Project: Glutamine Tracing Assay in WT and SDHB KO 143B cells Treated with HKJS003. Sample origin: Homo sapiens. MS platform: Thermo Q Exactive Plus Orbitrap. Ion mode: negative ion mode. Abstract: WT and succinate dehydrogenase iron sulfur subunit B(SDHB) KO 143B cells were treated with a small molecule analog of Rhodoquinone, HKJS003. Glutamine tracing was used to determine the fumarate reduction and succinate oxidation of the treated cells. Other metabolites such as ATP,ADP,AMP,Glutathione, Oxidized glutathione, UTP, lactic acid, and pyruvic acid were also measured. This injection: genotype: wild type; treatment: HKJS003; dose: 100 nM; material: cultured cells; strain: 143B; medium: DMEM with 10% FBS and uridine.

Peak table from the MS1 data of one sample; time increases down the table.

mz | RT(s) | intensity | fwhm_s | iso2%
200.093 | 492 | 2.4e5 | 8 | -
174.067 | 492 | 2.3e5 | 7 | -
203.093 | 492 | 2.3e5 | 8 | -
135.067 | 492 | 2.2e5 | 10 | -
178.061 | 492 | 2.2e5 | 11 | -
169.051 | 492 | 2.1e5 | 8 | -
164.082 | 492 | 1.9e5 | 13 | -
176.082 | 492 | 1.9e5 | 7 | -
146.058 | 492 | 1.8e5 | 14 | -
382.048 | 492 | 1.7e5 | 7 | -
146.024 | 492 | 1.7e5 | 7 | -
199.073 | 492 | 1.6e5 | 11 | -
137.046 | 492 | 1.5e5 | 7 | -
392.158 | 492 | 1.5e5 | 13 | -
149.035 | 492 | 1.5e5 | 8 | -
162.030 | 492 | 1.4e5 | 6 | -
123.044 | 492 | 1.3e5 | 34 | -
182.047 | 492 | 1.3e5 | 6 | -
340.122 | 492 | 1.0e5 | 10 | -
320.124 | 492 | 9.7e4 | 21 | -
501.179 | 492 | 9.0e4 | 8 | -
241.012 | 492 | 8.2e4 | 12 | -
471.070 | 492 | 8.1e4 | 8 | -
228.205 | 492 | 7.8e4 | 4 | -
250.095 | 492 | 7.5e4 | 7 | -
273.111 | 492 | 7.0e4 | 6 | -
492.120 | 492 | 7.0e4 | 6 | -
288.076 | 492 | 6.9e4 | 14 | -
464.141 | 493 | 1.1e5 | 10 | -
222.079 | 493 | 7.2e4 | 8 | -
125.035 | 494 | 4.7e5 | 16 | -
286.060 | 494 | 4.7e5 | 8 | -
173.046 | 494 | 4.0e5 | 16 | -
190.073 | 494 | 3.9e5 | 10 | -
74.023 | 494 | 3.7e5 | 7 | -
213.089 | 494 | 3.4e5 | 14 | -
123.962 | 494 | 2.4e5 | 10 | -
229.084 | 494 | 2.2e5 | 4 | -
156.056 | 494 | 2.2e5 | 13 | -
159.031 | 494 | 2.2e5 | 8 | -
211.073 | 494 | 2.1e5 | 14 | -
165.019 | 494 | 2.1e5 | 13 | -
204.088 | 494 | 2.0e5 | 13 | -
230.068 | 494 | 1.9e5 | 6 | -
242.104 | 494 | 1.8e5 | 8 | -
447.126 | 494 | 1.8e5 | 8 | -
89.013 | 494 | 1.8e5 | 13 | -
176.046 | 494 | 1.7e5 | 10 | -
97.110 | 494 | 1.7e5 | 16 | -
241.084 | 494 | 1.7e5 | 10 | -
144.019 | 494 | 1.1e5 | 6 | -
273.000 | 494 | 8.9e4 | 16 | -
231.089 | 494 | 7.5e4 | 6 | -
227.129 | 494 | 7.5e4 | 4 | -
235.074 | 494 | 7.5e4 | 3 | -
277.095 | 494 | 7.3e4 | 4 | -
227.068 | 494 | 7.1e4 | 4 | -
364.060 | 494 | 7.1e4 | 13 | -
250.085 | 494 | 5.9e4 | 4 | -
284.127 | 494 | 5.8e4 | 3 | -
437.117 | 494 | 7.2e4 | 14 | -
164.046 | 495 | 3.6e5 | 10 | -
361.073 | 495 | 1.9e5 | 10 | -
150.078 | 495 | 1.8e5 | 7 | -
221.077 | 495 | 1.3e5 | 6 | -
305.065 | 495 | 1.3e5 | 8 | -
321.123 | 495 | 1.2e5 | 10 | -
251.018 | 495 | 1.1e5 | 10 | -
252.100 | 495 | 1.0e5 | 10 | -
239.077 | 495 | 9.5e4 | 6 | -
347.053 | 495 | 9.4e4 | 13 | -
229.073 | 495 | 7.3e4 | 4 | -
298.247 | 495 | 7.2e4 | 4 | -
226.085 | 495 | 6.9e4 | 4 | -
407.080 | 495 | 6.8e4 | 11 | -
315.044 | 495 | 6.7e4 | 18 | -
234.100 | 495 | 6.2e4 | 4 | -
297.111 | 495 | 6.1e4 | 4 | -
417.211 | 495 | 6.0e4 | 13 | -
253.121 | 495 | 5.9e4 | 4 | -
243.063 | 495 | 5.8e4 | 4 | -
89.055 | 496 | 4.7e5 | 16 | -
277.088 | 496 | 3.9e5 | 9 | -
131.045 | 496 | 3.8e5 | 17 | -
108.011 | 496 | 3.7e5 | 14 | -
131.083 | 496 | 3.6e5 | 62 | -
133.064 | 496 | 3.1e5 | 13 | -
103.047 | 496 | 1.9e5 | 16 | -
172.142 | 496 | 1.2e5 | 20 | -
363.161 | 496 | 1.0e5 | 17 | -
282.252 | 496 | 9.8e4 | 4 | -
245.078 | 496 | 9.4e4 | 10 | -
275.089 | 496 | 8.9e4 | 10 | -
298.142 | 496 | 8.7e4 | 4 | -
227.001 | 496 | 7.3e4 | 4 | -
499.051 | 496 | 6.7e4 | 7 | -
576.031 | 496 | 6.2e4 | 13 | -
514.153 | 497 | 2.4e5 | 8 | -
257.078 | 497 | 9.9e4 | 11 | -
568.156 | 497 | 6.3e4 | 17 | -
